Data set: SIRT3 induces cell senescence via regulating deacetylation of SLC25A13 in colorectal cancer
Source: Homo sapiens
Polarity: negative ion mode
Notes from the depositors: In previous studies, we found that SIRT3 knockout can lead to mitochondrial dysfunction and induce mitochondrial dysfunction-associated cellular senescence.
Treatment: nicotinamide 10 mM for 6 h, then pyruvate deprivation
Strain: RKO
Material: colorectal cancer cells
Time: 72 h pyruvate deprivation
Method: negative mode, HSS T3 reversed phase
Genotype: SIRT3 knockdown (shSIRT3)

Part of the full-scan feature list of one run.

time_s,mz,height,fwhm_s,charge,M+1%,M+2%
110,122.0310,1.8e5,16,-,-,-
110,207.8351,1.8e5,7,-,-,-
110,209.0651,1.8e5,16,-,-,-
110,344.0206,1.7e5,28,-,-,-
110,200.0548,1.7e5,7,-,-,-
111,175.0231,6.7e5,18,-,-,-
111,199.8035,3.3e5,5,-,-,-
111,422.9521,3.0e5,10,-,-,-
111,125.0225,2.4e5,11,-,-,-
111,683.0216,2.2e5,13,-,-,-
111,357.0327,2.1e5,11,-,-,-
111,644.5473,1.8e5,6,-,-,-
111,408.0048,1.8e5,10,-,-,-
111,346.1239,1.6e5,8,-,-,-
112,281.0534,1.7e6,18,-,-,-
112,652.0916,1.0e6,12,1,22,-
112,647.0619,6.2e5,12,1,35,-
112,123.0069,4.7e5,16,-,-,-
112,360.0508,4.4e5,15,-,-,-
112,134.8633,3.2e5,9,-,-,-
112,98.9540,2.9e5,17,-,-,-
112,684.0280,2.6e5,12,-,-,-
112,341.0378,2.3e5,11,-,-,-
112,456.0740,2.1e5,5,-,-,-
112,695.9675,2.1e5,14,-,-,-
112,289.9360,2.0e5,11,-,-,-
112,102.0542,1.8e5,12,-,-,-
112,297.9522,1.7e5,7,-,-,-
112,417.9515,1.7e5,6,-,-,-
112,467.9495,1.6e5,5,-,-,-
112,329.0385,1.6e5,8,-,-,-
113,245.0766,2.1e6,11,-,-,-
113,146.0263,6.0e5,17,-,-,-
113,132.8660,5.7e5,10,-,-,-
113,289.0674,3.0e5,17,-,-,-
113,668.0709,2.5e5,5,-,-,-
113,420.9928,2.0e5,11,-,-,-
113,374.1191,2.0e5,6,-,-,-
113,215.8671,1.9e5,11,-,-,-
113,290.8726,1.8e5,10,-,-,-
113,524.9370,1.8e5,12,-,-,-
113,572.1258,1.6e5,9,-,-,-
114,215.0084,4.1e5,30,-,-,-
114,421.9438,3.0e5,10,-,-,-
114,311.0484,2.7e5,18,-,-,-
114,432.9367,1.9e5,14,-,-,-
114,288.8761,1.9e5,7,-,-,-
114,206.0656,1.6e5,10,-,-,-
115,134.0454,1.7e6,95,-,-,-
115,147.0281,1.6e6,20,-,-,-
115,153.0287,7.6e5,20,-,-,-
115,197.9008,2.8e5,12,-,-,-
115,430.0403,2.2e5,10,-,-,-
115,399.9677,2.1e5,10,-,-,-
115,114.0542,1.9e5,8,-,-,-
115,387.9837,1.7e5,8,-,-,-
116,174.0391,1.1e6,10,-,-,-
116,394.9629,4.4e5,19,-,-,-
116,302.0981,2.4e5,20,-,-,-
116,330.0618,2.2e5,15,-,-,-
116,764.0446,2.1e5,5,-,-,-
116,185.9923,1.9e5,11,-,-,-
117,426.0212,1.1e6,39,-,-,-
117,395.9710,8.0e5,35,1,22,53
117,344.0310,7.2e5,66,-,-,-
117,129.0292,1.8e5,11,-,-,-
117,604.0571,1.7e5,17,-,-,-
118,130.0491,8.1e5,109,-,-,-
118,330.0530,5.1e5,25,-,-,-
118,115.0382,4.9e5,53,-,-,-
118,404.9920,4.7e5,17,-,-,-
118,430.9395,2.3e5,12,-,-,-
118,688.0518,2.0e5,13,-,-,-
118,440.9685,1.8e5,8,-,-,-
118,227.8930,1.8e5,14,-,-,-
118,337.0530,1.8e5,11,-,-,-
119,657.1218,5.9e5,19,1,35,-
119,166.0492,4.6e5,16,-,-,-
119,364.0336,4.2e5,14,-,-,-
119,418.0523,3.9e5,20,-,-,-
119,249.0538,3.7e5,5,-,-,-
119,711.1345,2.8e5,13,-,-,-
119,995.1334,2.7e5,11,-,-,-
119,427.9814,2.4e5,22,-,-,-
119,478.0885,2.2e5,15,-,-,-
119,145.0852,1.9e5,17,-,-,-
119,402.9931,1.8e5,11,-,-,-
120,76.5189,7.6e5,11,-,-,-
120,143.0441,3.9e5,9,-,-,-
120,396.9597,2.1e5,5,-,-,-
120,152.0334,1.9e5,6,-,-,-
121,391.0528,6.3e5,28,-,-,-
121,123.0069,5.6e5,337,-,-,-
121,406.0376,4.0e5,14,-,-,-
121,210.0868,3.5e5,12,-,-,-
121,177.0323,3.1e5,7,-,-,-
121,160.0055,2.9e5,10,-,-,-
121,691.0580,2.7e5,16,-,-,-
121,708.0805,2.3e5,5,-,-,-
121,665.1504,2.3e5,12,-,-,-
121,336.0857,2.2e5,9,-,-,-
121,337.0813,1.7e5,13,-,-,-
122,306.0608,1.9e6,16,-,-,-
122,308.0562,2.7e5,14,-,-,-
122,228.0499,2.6e5,7,-,-,-
122,138.0178,2.5e5,19,-,-,-
122,638.0613,2.0e5,8,-,-,-
122,423.0029,1.9e5,17,-,-,-
123,129.0175,1.1e6,33,-,-,-
123,643.1684,1.1e6,11,1,27,-
123,96.8363,7.5e5,6,-,-,-
123,920.2411,5.3e5,7,1,67,-
123,143.0440,4.9e5,8,-,-,-
123,260.0698,4.8e5,8,-,-,-
123,357.9993,2.7e5,12,-,-,-
123,457.0996,2.6e5,18,-,-,-
123,488.0287,2.5e5,11,-,-,-
123,629.1263,2.3e5,16,-,-,-
123,321.0627,1.9e5,14,-,-,-
124,669.0773,1.9e6,14,1,27,41
124,76.5189,9.2e5,7,-,-,-
124,254.0769,6.9e5,16,-,-,-
124,406.0002,5.4e5,15,-,-,-
124,651.1118,5.1e5,14,-,-,-
124,492.0679,3.6e5,13,-,-,-
124,976.1593,3.6e5,10,-,-,-
124,320.0544,3.5e5,9,-,-,-
124,405.0556,3.0e5,13,-,-,-
124,202.0704,2.4e5,4,-,-,-
124,538.1441,2.2e5,6,-,-,-
124,917.1976,2.1e5,9,-,-,-
125,304.0596,2.1e6,12,1,13,110
125,354.0599,2.1e6,11,1,9,-
125,361.9950,1.8e6,23,-,-,-
125,450.9974,1.3e6,17,1,17,-
125,322.0701,1.3e6,12,-,-,-
125,447.0027,1.3e6,17,1,28,-
125,354.9923,1.0e6,16,1,16,25
125,288.0645,8.8e5,15,-,-,-
125,363.9905,8.0e5,24,-,-,-
125,96.8355,7.3e5,10,-,-,-
125,369.0704,6.0e5,14,-,-,-
125,390.0375,5.1e5,15,-,-,-
125,370.0543,4.8e5,13,-,-,-
125,973.1522,4.8e5,7,1,77,21
125,228.0976,4.4e5,15,-,-,-
125,662.0744,4.3e5,14,1,46,96
125,942.2215,3.3e5,8,1,78,-
125,318.0933,3.1e5,6,-,-,-
125,392.0334,3.0e5,5,-,-,-
125,665.0798,3.0e5,5,-,-,-
125,733.1128,2.6e5,12,-,-,-
125,400.9970,2.6e5,13,-,-,-
125,448.9818,2.5e5,15,-,-,-
125,171.0757,2.1e5,5,-,-,-
126,336.0497,1.1e6,20,-,-,-
126,653.1372,1.1e6,13,1,28,-
126,396.0699,9.1e5,11,-,-,-
126,935.1371,8.8e5,18,1,34,-
126,305.0856,6.7e5,9,-,-,-
126,636.0706,5.5e5,13,2,45,-
126,913.1545,4.9e5,9,-,-,-
126,422.0859,4.8e5,42,-,-,-
126,689.0588,4.5e5,17,-,-,-
126,260.0878,3.0e5,8,-,-,-
126,290.0982,2.6e5,8,-,-,-
126,335.0651,2.5e5,4,-,-,-
127,360.9975,3.4e5,20,-,-,-
127,76.0103,1.8e5,4,-,-,-
127,675.1183,1.7e5,9,-,-,-
128,101.0225,2.0e6,12,1,8,-
128,261.0717,1.5e6,14,-,-,-
128,482.5294,8.9e5,15,2,58,-
128,293.0435,4.3e5,11,-,-,-
128,164.0336,1.9e5,14,-,-,-
128,518.9844,1.7e5,16,-,-,-
129,786.0690,4.1e5,7,-,-,-
129,966.0658,3.8e5,19,1,73,-
129,364.0807,3.1e5,10,-,-,-
129,305.8978,2.7e5,7,-,-,-
129,439.0945,1.8e5,10,-,-,-
129,383.9768,1.7e5,5,-,-,-
130,336.0590,4.3e5,9,-,-,-
130,134.8633,2.4e5,9,-,-,-
130,223.8990,1.7e5,15,-,-,-
131,132.8660,5.1e5,10,-,-,-
131,241.8908,2.8e5,20,-,-,-
131,229.9359,1.8e5,21,-,-,-
131,726.0288,1.8e5,15,-,-,-
131,204.0863,1.7e5,9,-,-,-
131,182.8950,1.7e5,8,-,-,-
131,136.8612,1.7e5,4,-,-,-
132,187.8594,9.1e5,14,-,-,-
132,225.8959,8.8e5,42,-,-,-
132,103.9184,7.3e5,13,-,-,-
132,197.9008,5.2e5,26,-,-,-
132,352.8525,3.0e5,11,-,-,-
132,200.9639,2.6e5,11,-,-,-
132,404.1294,2.5e5,8,-,-,-
132,215.8849,2.2e5,16,-,-,-
